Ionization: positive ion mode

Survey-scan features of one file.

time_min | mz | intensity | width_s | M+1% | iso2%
15.42 | 543.170 | 2.3e1 | 8 | - | -
15.42 | 504.415 | 2.0e1 | 8 | - | -
15.42 | 562.496 | 7.0e1 | 8 | 46 | -
15.42 | 634.581 | 4.1e1 | 7 | - | -
15.42 | 637.605 | 1.9e1 | 3 | - | -
15.43 | 566.520 | 6.0e1 | 6 | - | -
15.43 | 142.990 | 4.0e1 | 12 | - | -
15.43 | 664.608 | 3.6e1 | 7 | - | -
15.43 | 734.389 | 3.1e1 | 5 | - | -
15.43 | 284.903 | 2.8e1 | 12 | - | -
15.43 | 338.324 | 2.8e1 | 4 | - | -
15.43 | 623.580 | 2.6e1 | 6 | - | -
15.43 | 672.609 | 2.3e1 | 6 | - | -
15.43 | 480.417 | 2.2e1 | 5 | - | -
15.43 | 117.965 | 2.1e1 | 7 | - | -
15.44 | 588.508 | 4.3e1 | 7 | - | -
15.44 | 482.437 | 2.6e1 | 13 | - | -
15.44 | 597.586 | 2.4e1 | 5 | - | -
15.44 | 511.455 | 2.4e1 | 5 | - | -
15.44 | 686.608 | 2.3e1 | 6 | - | -
15.45 | 471.227 | 5.4e1 | 5 | - | -
15.45 | 554.516 | 5.2e1 | 6 | - | -
15.45 | 549.482 | 3.1e1 | 7 | - | -
15.45 | 124.965 | 1.5e1 | 4 | - | -
15.46 | 733.391 | 5.7e1 | 8 | - | -
15.46 | 223.982 | 4.5e1 | 8 | - | -
15.46 | 574.501 | 4.1e1 | 8 | - | -
15.46 | 652.620 | 3.6e1 | 4 | - | -
15.46 | 607.559 | 2.8e1 | 3 | - | -
15.46 | 613.488 | 2.2e1 | 6 | - | -
15.46 | 639.605 | 1.9e1 | 4 | - | -
15.46 | 273.149 | 1.8e1 | 4 | - | -
15.47 | 616.532 | 4.3e1 | 10 | - | -
15.47 | 546.455 | 3.7e1 | 12 | 49 | -
15.47 | 609.564 | 3.0e1 | 10 | - | -
15.48 | 602.510 | 4.2e1 | 5 | - | -
15.48 | 610.577 | 4.1e1 | 6 | - | -
15.48 | 716.635 | 2.2e1 | 5 | - | -
15.48 | 670.566 | 2.2e1 | 9 | - | -
15.48 | 564.507 | 7.4e1 | 20 | - | -
